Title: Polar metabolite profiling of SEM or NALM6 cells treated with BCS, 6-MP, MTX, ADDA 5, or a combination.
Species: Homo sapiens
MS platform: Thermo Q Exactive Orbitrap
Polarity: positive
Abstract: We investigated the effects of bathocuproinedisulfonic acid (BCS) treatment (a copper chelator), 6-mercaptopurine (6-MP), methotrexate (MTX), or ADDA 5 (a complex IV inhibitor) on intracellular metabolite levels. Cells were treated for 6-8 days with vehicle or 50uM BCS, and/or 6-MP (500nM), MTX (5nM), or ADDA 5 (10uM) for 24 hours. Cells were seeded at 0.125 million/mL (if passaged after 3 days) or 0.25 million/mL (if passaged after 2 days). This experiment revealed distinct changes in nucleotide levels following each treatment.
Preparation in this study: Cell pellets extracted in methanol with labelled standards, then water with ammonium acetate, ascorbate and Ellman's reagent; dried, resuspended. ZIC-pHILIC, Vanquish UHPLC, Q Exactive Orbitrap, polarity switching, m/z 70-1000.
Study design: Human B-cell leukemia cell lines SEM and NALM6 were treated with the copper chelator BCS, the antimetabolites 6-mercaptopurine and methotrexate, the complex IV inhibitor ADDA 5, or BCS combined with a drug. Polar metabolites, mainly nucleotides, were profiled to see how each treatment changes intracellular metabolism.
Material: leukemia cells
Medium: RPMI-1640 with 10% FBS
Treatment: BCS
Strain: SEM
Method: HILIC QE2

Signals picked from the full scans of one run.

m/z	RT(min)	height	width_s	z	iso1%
177.051	11.95	3.8e6	6	-	-
249.108	11.95	3.1e6	12	-	-
321.092	11.95	3.0e6	6	-	-
257.077	11.95	2.9e6	6	-	-
296.097	11.95	2.8e6	9	-	-
232.081	11.95	2.4e6	6	-	-
275.087	11.95	2.4e6	6	-	-
185.092	11.95	2.0e6	6	-	-
250.092	11.95	1.7e6	6	-	-
213.087	11.95	1.6e6	6	-	-
366.066	12.00	8.3e6	16	1	13
180.087	12.05	1.4e7	36	1	7
162.076	12.05	1.2e7	37	1	7
322.077	12.05	3.9e6	18	1	11
484.976	12.25	3.4e6	15	1	12
364.098	12.30	2.5e6	14	1	12
307.077	12.37	1.7e6	14	1	12
171.149	12.50	2.4e6	6	-	-
171.149	12.70	2.4e6	10	-	-
306.093	12.72	1.4e7	12	1	11
263.087	12.72	6.8e6	12	1	10
328.075	12.75	9.1e6	12	1	10
633.160	12.75	1.7e6	10	1	25
171.149	12.82	2.4e6	7	-	-
171.149	12.95	2.4e6	11	-	-
171.149	13.23	2.4e6	14	-	-
523.998	13.25	2.2e6	17	1	11
363.055	13.30	3.4e6	15	1	14
385.037	13.30	2.0e6	17	1	14
408.113	13.30	2.0e6	15	1	16
171.149	13.35	2.4e6	40	-	-
344.058	13.99	9.7e6	12	1	12
322.076	13.99	8.7e6	12	1	12
171.149	14.07	2.5e6	14	-	-
155.127	14.12	2.6e6	9	-	-
171.149	14.20	2.4e6	11	-	-
137.104	14.20	2.0e6	20	-	-
171.149	14.43	2.4e6	9	-	-
171.149	14.61	2.5e6	11	-	-
175.119	14.73	6.1e7	26	1	7
118.086	14.73	2.2e6	317	-	-
185.127	14.76	2.0e7	26	-	-
171.149	14.91	2.5e6	12	-	-
171.149	15.09	2.4e6	15	-	-
171.149	15.94	2.4e6	36	-	-
171.149	16.17	2.5e6	9	-	-
171.149	16.30	2.5e6	11	-	-
171.149	16.46	2.5e6	8	-	-
171.149	16.56	2.5e6	12	-	-
176.103	16.98	2.4e6	34	-	-
171.149	17.23	2.4e6	17	-	-
171.149	17.49	2.4e6	12	-	-
163.072	17.49	1.6e6	19	1	5
165.087	17.52	2.9e6	9	-	-
171.149	17.62	2.4e6	8	-	-
165.087	17.67	6.2e6	9	-	-
165.087	17.80	7.1e6	11	1	6
171.149	17.83	2.4e6	14	-	-
128.954	17.86	1.9e6	64	-	-
171.149	17.96	2.4e6	12	-	-
171.149	18.48	2.7e6	54	-	-
128.948	18.74	2.9e6	38	-	-
928.758	18.74	1.9e6	23	1	19
168.946	18.77	4.1e7	33	1	1
318.900	18.77	1.2e7	30	1	4
530.829	18.77	7.3e6	26	1	6
296.918	18.77	6.4e6	30	1	5
654.829	18.77	5.6e6	25	1	8
698.792	18.77	4.8e6	26	1	13
738.811	18.77	3.2e6	25	1	12
782.774	18.77	2.8e6	26	-	-
380.900	18.77	2.6e6	26	-	-
800.811	18.77	2.0e6	25	1	13
581.837	18.77	1.7e6	19	1	18
128.953	18.79	4.9e8	35	1	1
424.864	18.79	1.2e7	26	1	4
402.882	18.79	1.1e7	28	-	-
508.847	18.79	7.7e6	26	-	-
676.810	18.79	5.5e6	25	-	-
486.864	18.79	5.3e6	28	-	-
464.882	18.79	4.1e6	26	1	7
420.866	18.79	3.4e6	26	-	-
252.928	18.79	3.4e6	33	-	-
632.846	18.79	3.2e6	25	1	12
548.865	18.79	2.5e6	28	-	-
884.793	18.79	2.0e6	23	-	-
826.739	18.79	1.8e6	22	1	20
990.758	18.79	1.7e6	22	1	18
274.910	18.82	1.5e8	30	1	2
234.918	18.82	1.4e8	32	1	2
340.881	18.82	9.7e7	29	1	4
380.874	18.82	6.6e7	28	1	3
446.846	18.82	4.7e7	26	1	5
486.838	18.82	2.6e7	26	1	6
552.811	18.82	2.3e7	26	-	-
592.803	18.82	9.5e6	25	1	9
658.774	18.82	8.8e6	26	1	13
314.902	18.82	7.0e6	29	-	-
636.792	18.82	6.9e6	23	1	7
592.829	18.82	6.8e6	25	1	10
570.847	18.82	6.4e6	26	1	9
764.737	18.82	3.7e6	23	-	-
720.774	18.82	3.5e6	23	1	11
698.765	18.82	3.3e6	23	1	8
906.775	18.82	3.1e6	25	1	18
354.895	18.82	2.4e6	28	-	-
760.792	18.82	2.2e6	25	1	18
665.820	18.82	1.7e6	22	-	-
716.828	18.84	2.9e6	25	1	16
804.759	18.84	2.3e6	23	1	15
358.892	18.84	2.1e6	28	-	-
968.775	18.84	1.9e6	22	1	24
742.756	18.84	1.8e6	25	-	-
208.939	18.86	7.5e6	33	-	-
614.810	18.86	6.3e6	23	1	10
822.793	18.86	2.9e6	25	1	17
128.957	18.86	2.6e6	31	-	-
526.883	18.91	1.8e6	28	-	-
250.892	19.30	3.6e6	14	1	2
290.884	19.30	3.0e6	12	1	2
356.855	19.30	1.7e6	12	1	5
144.928	19.35	1.6e7	17	1	1
306.858	19.38	1.6e6	11	1	3
266.865	19.40	2.2e6	14	1	2
160.901	19.48	1.9e7	24	1	1
282.839	19.48	2.0e6	20	1	2
94.930	19.58	4.9e6	12	-	-
298.813	19.58	2.0e6	31	1	3
176.875	19.61	1.7e7	23	1	1
94.930	19.66	4.9e6	15	-	-
